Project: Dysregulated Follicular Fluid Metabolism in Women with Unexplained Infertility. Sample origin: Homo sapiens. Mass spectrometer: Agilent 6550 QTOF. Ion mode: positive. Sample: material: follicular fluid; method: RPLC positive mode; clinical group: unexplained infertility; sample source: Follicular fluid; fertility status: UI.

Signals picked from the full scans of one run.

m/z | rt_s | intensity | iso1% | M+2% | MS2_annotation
904.7106 | 744 | 2.7e4 | 57 | - |
690.6130 | 747 | 2.0e4 | 51 | - |
666.6139 | 749 | 6.6e4 | 43 | 16 |
482.9507 | 749 | 2.2e4 | 62 | - |
692.6283 | 753 | 2.0e4 | 48 | - |
694.6469 | 756 | 5.4e5 | 50 | 16 |
338.3401 | 756 | 2.6e5 | 22 | 3 | C22H44NO+
718.6461 | 756 | 2.4e5 | 51 | 16 |
835.6614 | 756 | 8.6e4 | 48 | - | C47H93N2NaO6P+
680.6291 | 756 | 3.5e4 | 53 | 22 |
149.0225 | 763 | 2.0e4 | - | - | C8H5O3+
837.6760 | 773 | 6.5e4 | 45 | - | C47H95N2NaO6P+
391.2816 | 848 | 2.1e4 | - | - | C24H39O4+
566.5661 | 863 | 4.5e4 | 20 | - |
158.1528 | 881 | 3.7e4 | - | - | C9H20NO+
822.7486 | 881 | 2.4e4 | - | - |
684.6095 | 889 | 2.0e4 | - | - |
864.7949 | 963 | 2.1e4 | - | - |
593.5937 | 963 | 2.1e4 | 48 | 12 | C38H77N2O2+
565.5634 | 967 | 1.3e5 | - | - |
708.5073 | 967 | 6.5e4 | 45 | 11 |
611.6235 | 967 | 2.9e4 | 24 | - |
852.7947 | 967 | 2.5e4 | 52 | - |
824.7639 | 972 | 2.6e4 | 48 | - |
836.7642 | 972 | 2.5e4 | - | - |
838.7791 | 972 | 2.1e4 | - | - |
537.5324 | 975 | 1.6e5 | 35 | 6 |
582.5895 | 975 | 7.1e4 | 39 | - |
610.6206 | 980 | 7.4e4 | - | - | C38H80N3O2+
520.3502 | 989 | 2.2e4 | 31 | - |
460.2661 | 992 | 2.5e4 | 32 | 8 | C26H38NO6+
436.3391 | 998 | 5.1e4 | 28 | - |
464.3701 | 998 | 3.6e4 | 32 | 7 |
383.3972 | 1001 | 1.1e5 | 26 | 4 |
274.2723 | 1001 | 3.6e4 | 16 | - | C16H36NO2+
324.2145 | 1001 | 2.0e4 | 26 | - |
758.5653 | 1006 | 6.4e4 | 41 | - | PC 34:2, C42H80NO8P [M+H]+
782.5647 | 1006 | 4.5e4 | 43 | - |
304.2980 | 1006 | 3.6e4 | 21 | - |
127.0989 | 1006 | 3.5e4 | - | - |
786.5958 | 1006 | 3.1e4 | 42 | - | PC 36:2, C44H84NO8P [M+H]+
810.5954 | 1006 | 2.8e4 | 45 | - |
760.5787 | 1006 | 2.7e4 | - | - |
784.5784 | 1006 | 2.1e4 | 42 | - |
368.4227 | 1006 | 1.9e4 | 30 | - |
609.2767 | 1006 | 1.9e4 | 34 | - |
524.3675 | 1015 | 4.0e4 | 26 | 6 | LPC 18:0, C26H54NO7P [M+H]+
343.2932 | 1015 | 3.3e4 | 22 | - | C19H39N2O3+
284.3291 | 1015 | 2.6e4 | 22 | - |
240.2304 | 1015 | 2.3e4 | 17 | - |
150.1115 | 1015 | 2.0e4 | - | - |
371.3241 | 1015 | 1.8e4 | 21 | - |
496.3370 | 1019 | 1.5e5 | 24 | 4 | LPC 16:0, C24H50NO7P [M+H]+
102.1270 | 1019 | 1.1e5 | 6 | - |
143.0008 | 1019 | 4.0e4 | - | - |
520.3365 | 1019 | 2.0e4 | 38 | - | LPC 18:2, C26H50NO7P [M+H]+
108.0804 | 1025 | 2.8e4 | 8 | - |
104.1065 | 1033 | 2.6e4 | 5 | - |
113.1065 | 1048 | 2.3e4 | 8 | - |
179.0648 | 1056 | 1.9e4 | 11 | 17 |
